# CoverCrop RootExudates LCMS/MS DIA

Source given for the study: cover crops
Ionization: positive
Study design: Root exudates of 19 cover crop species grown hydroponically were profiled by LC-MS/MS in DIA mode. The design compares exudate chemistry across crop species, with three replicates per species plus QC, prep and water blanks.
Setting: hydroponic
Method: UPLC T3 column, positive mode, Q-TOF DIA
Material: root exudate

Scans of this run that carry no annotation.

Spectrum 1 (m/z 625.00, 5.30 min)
<pre>
91.054,9
112.112,23
123.042,9
123.080,18
149.024,42
157.050,10
181.084,16
195.100,9
207.066,37
229.048,24
251.126,8
263.125,11
265.107,26
307.151,10
309.167,10
321.166,8
331.209,100
332.213,16
363.143,11
367.208,11
381.190,13
383.205,11
395.203,9
421.110,19
439.229,9
457.241,9
479.152,64
480.156,13
</pre>

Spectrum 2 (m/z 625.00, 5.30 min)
<pre>
91.055,9
112.112,25
123.042,10
123.080,18
149.023,42
157.050,12
181.084,15
195.100,9
207.066,38
229.048,21
263.125,13
265.108,28
307.151,11
309.166,9
331.209,100
332.212,16
363.143,15
365.191,9
367.208,9
381.189,12
383.203,10
395.203,10
421.110,17
439.230,10
457.241,10
479.152,73
480.155,15
563.376,10
</pre>

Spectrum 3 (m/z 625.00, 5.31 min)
<pre>
91.054,11
112.112,26
123.042,11
123.080,22
149.024,43
157.050,14
181.084,17
207.066,38
223.095,10
229.048,16
263.125,15
265.107,33
307.152,11
309.167,10
329.192,10
331.209,100
332.212,16
363.143,17
367.209,11
381.189,13
383.202,13
395.204,10
421.110,14
439.229,11
457.241,10
479.152,91
480.156,19
563.377,14
</pre>

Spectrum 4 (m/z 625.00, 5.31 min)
<pre>
91.054,11
112.112,26
123.042,10
123.081,21
149.023,41
157.050,16
181.084,18
207.065,34
229.049,11
263.126,15
265.107,35
307.152,11
309.167,10
329.193,12
331.209,94
332.212,15
363.144,18
367.207,11
381.189,14
383.204,14
395.203,11
421.110,10
439.228,10
457.243,11
472.256,11
479.152,100
480.156,21
563.377,14
</pre>

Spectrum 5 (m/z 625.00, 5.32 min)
<pre>
91.055,11
112.112,28
114.092,11
123.042,11
123.080,21
149.023,36
157.050,13
181.084,17
195.101,12
207.065,31
209.079,10
263.126,14
265.107,35
267.121,11
307.152,11
329.193,14
331.209,100
332.213,16
363.144,14
367.207,12
381.191,17
383.203,13
439.229,12
457.242,12
472.255,20
479.152,97
480.156,20
563.377,16
</pre>

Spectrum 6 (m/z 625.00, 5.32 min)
<pre>
91.055,10
112.112,29
114.092,10
123.042,10
123.080,21
149.024,28
157.050,11
181.084,17
207.066,25
209.078,10
263.126,13
265.108,29
307.151,11
309.167,11
321.168,11
329.193,12
331.209,100
332.213,16
367.207,12
381.189,15
383.204,13
457.241,10
469.242,12
472.256,31
472.757,12
479.152,74
480.156,15
563.378,17
</pre>

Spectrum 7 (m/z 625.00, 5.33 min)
<pre>
91.054,11
112.112,32
114.092,11
123.042,10
123.080,20
149.024,24
181.084,18
207.066,23
209.079,11
263.126,14
265.108,25
307.152,12
309.167,11
321.167,11
329.193,13
331.209,100
332.212,15
367.208,11
381.188,16
383.203,13
439.229,11
457.242,12
469.243,18
472.257,51
472.758,19
479.152,60
480.156,13
563.377,17
</pre>

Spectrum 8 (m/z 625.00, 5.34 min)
<pre>
91.054,13
112.112,37
123.042,13
123.080,26
149.023,25
181.084,20
195.100,12
207.066,28
209.079,13
263.126,17
265.107,27
307.152,14
309.169,12
321.168,12
329.193,17
331.209,100
332.212,16
367.208,12
381.190,18
383.203,14
439.229,13
457.241,13
469.243,24
472.256,76
472.758,33
479.152,62
480.156,12
563.378,16
</pre>

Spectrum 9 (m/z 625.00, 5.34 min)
<pre>
91.055,17
112.112,53
123.042,17
123.081,33
149.023,32
181.084,27
195.100,17
207.065,33
209.079,16
251.126,15
263.125,23
265.107,33
307.153,17
309.166,18
325.198,21
329.193,22
331.209,100
332.212,15
367.206,17
381.188,20
383.204,19
439.230,18
453.245,15
457.241,16
469.244,32
472.256,100
472.759,42
479.152,79
</pre>

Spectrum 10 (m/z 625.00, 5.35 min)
<pre>
91.054,19
112.112,60
123.042,20
123.081,39
149.023,38
181.084,34
207.066,42
209.080,18
251.125,20
263.125,23
265.108,37
307.152,19
309.168,21
325.198,28
329.193,26
331.209,88
363.147,22
367.207,19
381.188,20
383.205,19
439.230,22
453.244,22
457.245,22
469.243,28
472.256,84
472.758,34
479.152,100
480.156,19
</pre>

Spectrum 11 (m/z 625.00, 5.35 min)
<pre>
91.054,19
112.112,61
121.065,18
123.042,19
123.081,37
149.024,38
181.084,30
195.100,18
207.065,42
251.127,21
263.126,21
265.107,36
309.168,19
325.198,29
329.194,24
331.209,71
363.144,20
365.193,17
367.209,19
381.190,20
383.203,18
439.229,22
453.243,21
469.243,19
472.256,45
472.757,17
479.152,100
480.155,20
</pre>

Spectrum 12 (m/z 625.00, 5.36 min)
<pre>
91.055,20
112.112,64
121.065,19
123.042,19
123.081,38
149.024,35
181.084,29
207.066,45
209.080,18
251.127,21
253.141,18
263.126,19
265.108,36
307.152,18
309.167,22
325.198,31
329.195,20
331.209,62
365.193,19
367.208,19
381.190,20
383.204,19
387.202,23
439.229,22
453.244,22
472.257,24
479.152,100
480.155,19
</pre>

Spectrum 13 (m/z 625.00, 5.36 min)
<pre>
91.055,26
112.112,76
121.065,24
123.042,24
123.081,47
149.024,45
181.085,35
195.100,22
207.066,52
251.125,24
253.141,21
265.107,41
279.095,21
307.152,21
309.167,25
321.167,21
325.197,29
331.209,55
351.177,22
365.194,23
367.207,22
381.189,23
383.203,27
387.199,38
439.230,30
453.245,29
479.153,100
563.377,23
</pre>

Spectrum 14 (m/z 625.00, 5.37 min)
<pre>
91.054,28
112.112,92
121.065,32
121.101,26
123.081,62
149.023,49
181.084,46
195.100,28
207.065,56
251.126,33
265.106,53
279.095,26
307.152,28
309.166,30
321.166,29
325.197,27
331.208,55
351.179,27
365.192,31
367.208,31
381.188,28
383.204,37
387.200,65
397.219,30
439.229,35
453.243,37
479.152,100
563.376,28
</pre>

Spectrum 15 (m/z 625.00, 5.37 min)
<pre>
91.055,31
112.113,100
121.065,36
123.042,29
123.081,60
149.023,49
177.055,33
181.084,52
195.100,32
207.066,60
251.125,35
253.141,28
265.107,57
295.152,29
307.152,30
309.167,40
321.167,32
331.209,37
351.179,29
365.193,31
367.209,33
381.190,30
383.204,39
387.201,94
397.219,36
439.231,35
453.242,36
479.153,82
</pre>

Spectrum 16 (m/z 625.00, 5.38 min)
<pre>
91.054,31
105.070,24
112.112,84
119.086,24
121.064,33
123.042,28
123.081,59
149.024,42
177.055,36
181.084,42
195.101,26
207.066,52
251.126,32
253.142,25
265.106,54
307.152,27
309.168,34
321.167,28
365.194,31
381.190,27
383.204,38
387.202,100
397.218,32
439.230,26
453.241,33
457.241,26
479.153,61
497.270,23
</pre>

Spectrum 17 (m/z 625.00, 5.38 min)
<pre>
91.054,33
112.112,96
121.065,37
123.042,28
123.081,69
149.024,44
177.055,40
181.084,46
183.064,27
195.100,31
207.066,58
251.126,31
253.142,28
265.106,67
295.152,28
307.153,31
309.168,42
321.167,31
365.193,34
367.208,29
381.190,29
383.204,42
387.202,100
397.218,38
439.230,33
453.243,33
457.242,27
479.153,64
</pre>

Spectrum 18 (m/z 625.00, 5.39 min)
<pre>
91.055,36
112.112,100
121.064,38
123.042,33
123.080,65
149.024,48
177.055,37
181.085,51
183.063,29
195.099,34
207.066,63
251.126,34
265.105,86
295.152,32
307.152,34
309.168,55
321.167,34
351.179,30
365.193,42
367.207,30
381.189,30
383.205,44
387.201,79
397.218,37
439.229,33
453.244,41
457.242,29
479.154,70
</pre>

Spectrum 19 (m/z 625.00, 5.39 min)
<pre>
91.055,36
112.112,100
121.065,32
123.043,33
123.080,69
149.024,47
181.084,55
183.064,31
195.100,33
207.065,62
251.125,31
265.105,85
279.095,27
295.152,27
307.153,36
309.168,56
321.167,36
351.178,28
365.194,42
367.209,28
383.204,44
387.200,56
397.219,30
439.230,33
441.247,31
453.242,38
457.241,30
479.153,61
</pre>

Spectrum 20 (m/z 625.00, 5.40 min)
<pre>
91.055,31
112.112,100
114.092,29
121.065,29
123.042,34
123.080,69
149.024,51
181.084,55
183.063,30
195.100,35
207.066,64
251.125,28
253.142,29
265.107,92
295.153,32
307.152,36
309.168,56
321.167,31
351.178,29
365.193,45
381.188,28
383.204,38
387.202,48
427.234,29
439.231,31
453.243,38
457.240,28
479.153,55
</pre>

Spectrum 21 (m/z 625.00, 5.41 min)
<pre>
91.054,33
112.112,100
119.086,28
121.064,28
123.043,31
123.081,64
149.024,52
181.084,50
183.064,28
195.100,32
207.066,59
251.126,30
253.142,29
265.107,81
289.228,28
295.151,28
307.152,30
309.167,48
321.168,28
363.145,40
365.193,41
383.204,31
387.199,35
397.217,27
439.230,31
453.242,39
479.153,43
494.269,35
</pre>

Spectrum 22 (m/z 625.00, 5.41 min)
<pre>
91.054,31
112.112,100
123.042,32
123.081,65
149.024,49
181.084,46
195.101,29
207.066,61
251.126,27
253.142,31
265.107,80
289.228,34
295.153,28
307.152,28
309.167,41
321.168,29
351.179,29
363.145,58
365.193,45
367.208,27
383.204,31
387.199,32
439.230,31
441.243,26
453.246,38
479.153,36
494.270,62
497.268,27
</pre>

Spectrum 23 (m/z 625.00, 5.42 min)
<pre>
91.054,28
112.112,85
123.042,26
123.081,54
149.024,46
181.084,45
183.064,25
195.100,27
207.066,57
251.125,24
253.142,26
265.107,64
289.228,32
295.152,25
307.151,27
309.167,30
321.167,24
325.199,27
351.177,27
363.146,70
365.193,34
383.205,28
387.199,27
439.230,25
453.244,29
479.153,35
494.270,100
494.771,42
</pre>

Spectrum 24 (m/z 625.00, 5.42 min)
<pre>
91.054,20
112.112,56
123.042,18
123.081,39
149.024,35
181.084,30
183.063,18
195.099,20
207.066,39
251.126,17
253.142,19
265.108,44
289.228,23
295.151,17
307.152,18
309.168,19
321.167,18
325.198,25
351.178,20
363.144,49
365.192,25
387.201,17
439.229,17
453.245,21
479.152,28
494.270,100
494.771,47
495.267,21
</pre>

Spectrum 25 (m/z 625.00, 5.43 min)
<pre>
91.055,16
112.112,43
123.042,14
123.081,31
149.024,29
165.071,15
181.085,24
195.100,15
207.066,30
223.078,15
253.141,14
265.108,33
289.228,15
295.153,15
307.152,15
309.167,14
321.167,15
325.198,25
363.145,44
365.193,18
367.209,14
383.205,16
439.232,14
453.244,19
479.153,26
494.270,100
494.771,45
495.269,20
</pre>

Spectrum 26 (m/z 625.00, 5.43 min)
<pre>
91.055,19
112.112,47
123.043,17
123.081,36
149.023,32
165.070,19
181.084,26
195.100,17
207.066,34
223.078,22
253.142,17
265.108,34
295.152,17
307.153,16
309.167,17
321.167,17
325.198,35
363.144,40
365.193,19
367.208,19
383.205,18
421.208,20
439.230,17
453.245,22
479.153,32
494.269,100
494.772,43
495.268,21
</pre>

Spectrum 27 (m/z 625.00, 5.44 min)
<pre>
91.054,31
112.112,78
123.042,27
123.081,60
149.023,51
152.063,26
165.070,33
181.084,45
193.085,25
195.100,27
207.066,54
223.077,37
265.107,52
267.066,29
307.152,26
309.167,30
325.198,64
351.177,27
363.147,53
365.194,33
367.208,33
383.205,29
439.230,29
453.244,39
479.153,54
494.269,100
494.771,42
495.266,28
</pre>

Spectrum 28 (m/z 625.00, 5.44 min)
<pre>
91.055,38
112.112,100
123.042,38
123.081,79
149.024,67
152.063,35
165.071,48
181.084,59
195.100,36
207.066,67
223.078,52
251.126,33
265.108,70
267.067,35
295.152,32
307.152,35
309.167,37
325.198,78
351.178,33
363.146,54
365.195,42
367.208,36
383.205,40
421.211,36
439.232,34
453.244,55
479.153,65
494.270,76
</pre>

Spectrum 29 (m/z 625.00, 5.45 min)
<pre>
91.054,40
112.112,100
123.042,39
123.081,88
149.023,69
165.069,38
181.084,61
183.064,32
195.100,36
207.066,73
223.078,40
251.126,37
253.141,35
265.108,79
295.152,36
307.153,38
309.167,39
325.198,66
351.179,35
363.146,63
365.193,45
367.208,39
383.204,42
421.208,40
439.231,43
453.244,60
479.154,74
494.270,38
</pre>

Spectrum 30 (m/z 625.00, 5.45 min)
<pre>
91.055,41
112.112,100
123.042,44
123.081,89
149.024,76
181.084,68
195.099,36
201.047,36
207.065,78
251.127,43
253.141,37
265.108,89
279.094,34
295.151,39
307.153,38
309.168,43
325.198,54
351.177,43
363.146,88
365.193,49
367.208,37
375.235,34
383.204,40
421.210,45
439.228,42
441.245,34
453.245,66
479.153,82
</pre>

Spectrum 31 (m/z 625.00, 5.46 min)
<pre>
91.055,33
112.112,87
123.042,39
123.080,73
149.024,62
181.085,56
183.064,31
195.101,30
207.066,73
223.094,29
229.048,31
251.125,32
253.142,32
265.108,78
295.151,29
307.152,31
309.168,39
325.199,32
351.179,33
363.144,100
365.192,39
367.209,32
375.235,32
383.204,33
421.208,42
439.231,39
453.244,53
479.153,77
</pre>

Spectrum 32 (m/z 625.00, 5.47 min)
<pre>
91.055,29
112.112,72
123.042,30
123.081,57
149.024,56
181.085,47
183.064,25
195.100,24
207.066,55
229.049,30
251.127,28
253.142,26
265.108,61
295.153,23
309.168,36
351.177,27
363.143,100
365.194,30
367.208,29
375.236,28
381.188,22
383.205,29
421.207,31
439.232,28
441.244,24
453.245,40
479.153,70
513.268,22
</pre>

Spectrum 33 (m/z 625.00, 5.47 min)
<pre>
91.055,23
112.112,63
123.042,22
123.081,50
149.024,46
181.084,37
183.064,20
195.099,19
207.065,50
229.049,29
251.127,23
253.141,19
265.108,50
279.094,20
307.151,19
309.168,33
351.178,21
363.143,100
365.192,24
367.210,23
375.235,26
381.189,19
383.204,24
421.210,21
439.230,22
453.244,28
479.153,60
513.268,25
</pre>

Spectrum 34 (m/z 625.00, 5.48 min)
<pre>
91.054,22
112.112,60
121.065,19
123.042,24
123.081,47
149.024,49
181.084,37
183.064,21
207.066,51
229.050,30
251.126,23
265.108,47
279.096,20
309.167,36
323.184,19
351.177,22
363.142,100
365.194,22
367.208,24
369.225,20
375.235,25
383.203,22
421.208,21
439.229,22
441.247,21
453.244,27
479.153,59
513.269,26
</pre>

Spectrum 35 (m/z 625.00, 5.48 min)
<pre>
91.055,22
112.112,60
123.042,24
123.081,45
149.024,47
181.084,38
195.100,22
207.066,48
229.050,29
237.112,19
251.127,24
265.108,42
295.153,21
307.152,20
309.168,42
323.183,25
351.177,21
363.143,100
365.192,23
367.209,25
369.225,20
375.235,23
383.204,22
439.231,23
441.245,22
453.244,32
479.153,59
513.269,29
</pre>

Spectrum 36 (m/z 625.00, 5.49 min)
<pre>
91.055,23
112.112,65
123.042,27
123.081,47
149.024,51
181.084,39
195.100,22
207.065,51
229.051,28
237.110,21
251.127,23
265.107,41
295.152,25
309.168,43
323.183,31
325.197,22
351.177,23
363.143,100
365.194,23
367.210,25
375.234,27
383.204,27
421.207,26
439.229,26
441.245,23
453.245,35
479.152,65
513.268,22
</pre>

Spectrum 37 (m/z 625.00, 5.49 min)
<pre>
91.055,23
112.113,65
123.042,27
123.081,48
149.024,52
181.084,38
195.101,22
207.066,53
229.059,45
251.126,26
265.108,39
289.228,23
295.153,26
307.152,23
309.168,38
323.183,33
325.199,22
363.143,100
365.194,24
367.209,22
375.235,27
383.205,27
421.206,28
439.230,27
441.245,26
453.245,35
479.153,68
516.283,28
</pre>

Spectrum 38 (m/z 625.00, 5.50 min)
<pre>
112.113,62
123.042,24
123.081,46
149.024,50
181.084,38
207.066,53
229.059,43
251.125,23
265.108,36
289.228,28
295.153,24
307.152,21
309.167,29
323.184,29
329.230,25
351.178,22
363.143,100
365.193,26
367.209,22
375.235,23
383.205,26
421.208,24
435.127,25
439.231,23
441.245,23
453.245,32
479.153,75
516.283,49
</pre>

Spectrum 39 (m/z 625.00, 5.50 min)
<pre>
91.054,18
112.112,52
123.042,19
123.081,34
149.024,45
181.084,29
207.066,44
229.052,21
251.127,21
265.108,33
287.111,17
289.228,29
295.152,20
309.168,23
323.184,22
329.229,19
363.143,100
365.195,21
375.235,17
383.204,21
421.209,20
435.127,22
439.229,19
441.246,19
453.245,26
479.153,73
516.282,68
516.785,32
</pre>

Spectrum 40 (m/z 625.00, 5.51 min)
<pre>
91.055,17
112.112,48
123.042,19
123.081,32
149.024,45
181.084,27
207.066,43
229.060,21
251.126,18
265.108,31
289.228,28
295.153,17
307.153,17
309.168,20
351.178,16
363.143,100
364.147,17
365.194,18
383.204,17
421.208,18
435.127,19
439.230,17
441.244,18
453.244,22
479.153,77
516.283,98
516.785,46
517.289,18
</pre>

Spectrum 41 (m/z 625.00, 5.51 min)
<pre>
91.055,14
112.112,41
123.042,15
123.081,29
149.024,43
181.085,25
195.100,14
207.066,39
229.052,14
251.126,18
265.107,30
289.228,21
295.152,14
307.153,15
309.168,17
351.180,16
363.143,99
364.147,17
365.194,19
383.205,16
435.128,15
441.247,14
453.244,18
479.153,78
480.157,16
516.283,100
516.785,46
517.287,19
</pre>

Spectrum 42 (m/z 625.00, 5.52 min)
<pre>
91.054,13
112.112,36
123.043,14
123.081,30
149.024,41
181.084,24
195.100,13
207.066,36
229.051,13
247.059,14
251.126,16
265.108,32
277.141,12
295.152,14
307.152,13
309.168,17
351.179,15
363.143,100
364.147,17
365.194,15
383.205,17
441.246,14
453.245,18
479.153,73
480.157,15
516.283,79
516.784,36
517.287,14
</pre>

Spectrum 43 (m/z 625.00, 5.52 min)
<pre>
91.054,13
112.112,35
119.086,12
123.042,13
123.081,28
149.024,41
181.084,22
195.100,12
207.066,36
247.059,14
251.126,17
265.108,34
277.142,14
295.151,12
307.153,14
309.167,16
351.178,14
363.142,100
364.146,17
365.193,14
383.204,15
431.224,17
441.244,14
453.243,17
479.152,69
480.156,15
516.283,43
516.784,19
</pre>

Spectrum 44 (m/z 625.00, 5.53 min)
<pre>
91.055,14
112.112,36
123.042,14
123.081,29
149.024,42
181.084,23
195.101,13
207.066,39
247.059,16
251.126,16
265.108,37
277.143,14
279.096,12
295.153,15
307.152,15
309.168,17
351.179,18
363.143,100
364.147,17
365.194,16
383.205,17
431.226,29
439.230,14
441.245,13
453.246,17
479.153,72
480.158,14
516.284,27
</pre>

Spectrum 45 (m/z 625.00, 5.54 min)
<pre>
91.055,17
112.112,40
121.065,15
123.043,17
123.081,35
149.024,45
181.085,27
195.100,14
207.066,43
247.059,15
251.126,18
265.108,41
277.142,20
295.153,18
307.152,16
309.168,18
351.178,20
363.143,100
364.146,17
365.192,17
383.204,20
431.225,46
439.231,18
441.245,14
453.245,22
479.153,76
480.156,15
516.285,17
</pre>

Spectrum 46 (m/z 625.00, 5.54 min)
<pre>
91.055,18
112.112,44
121.065,18
123.042,20
123.081,37
149.024,47
181.084,32
195.101,19
207.066,47
237.110,15
247.059,15
251.126,19
265.108,42
277.142,21
295.153,18
307.152,17
309.167,17
351.180,20
363.143,100
364.147,17
365.192,21
383.204,23
423.234,16
431.225,50
439.231,22
441.242,16
453.244,26
479.153,73
</pre>

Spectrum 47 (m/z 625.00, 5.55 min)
<pre>
91.055,21
112.112,54
121.065,20
123.042,25
123.081,46
149.024,51
181.085,35
195.101,23
207.066,52
237.111,19
251.126,24
265.108,45
277.142,25
295.153,24
307.152,20
309.168,19
351.178,20
363.144,100
364.146,19
365.194,23
367.207,20
383.206,29
431.225,46
439.231,25
441.246,19
453.244,32
479.153,74
564.362,21
</pre>

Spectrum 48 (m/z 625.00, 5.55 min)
<pre>
91.054,27
112.112,65
121.065,27
123.042,28
123.081,55
149.024,61
181.084,43
195.099,24
207.065,57
237.112,23
251.126,26
265.107,50
277.141,27
279.095,21
295.152,24
307.153,25
309.166,23
351.179,25
363.144,100
365.193,28
367.209,24
383.204,36
431.225,34
439.232,33
441.244,26
453.245,39
479.154,84
564.361,22
</pre>

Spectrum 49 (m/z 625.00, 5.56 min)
<pre>
91.055,30
112.112,78
119.086,23
121.065,29
123.042,33
123.081,60
149.024,68
181.084,49
195.101,30
207.066,66
251.125,30
253.142,23
265.108,60
277.142,28
295.151,26
307.152,29
309.167,28
351.178,27
363.144,87
365.193,32
367.208,29
383.205,36
423.235,23
439.230,40
441.246,28
453.245,41
479.153,100
564.363,25
</pre>

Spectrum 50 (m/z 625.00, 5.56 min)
<pre>
91.055,26
112.112,67
121.065,25
123.042,32
123.081,55
149.024,63
181.085,45
195.100,27
207.066,59
223.092,22
237.111,22
251.126,27
265.108,58
277.142,25
295.152,24
307.152,24
309.168,24
351.178,27
363.142,55
363.155,24
365.192,30
367.209,25
383.204,31
423.235,22
439.231,35
441.246,27
453.244,35
479.152,100
</pre>

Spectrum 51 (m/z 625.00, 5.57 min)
<pre>
91.055,23
105.071,20
112.112,62
121.065,20
123.042,28
123.081,52
149.024,58
181.084,46
195.101,25
207.066,57
237.110,20
251.126,27
253.142,20
265.108,56
277.142,22
295.153,25
307.152,23
309.167,22
351.178,24
363.146,52
365.193,28
367.208,23
383.202,25
439.230,27
441.246,25
453.245,27
479.153,100
480.156,20
</pre>
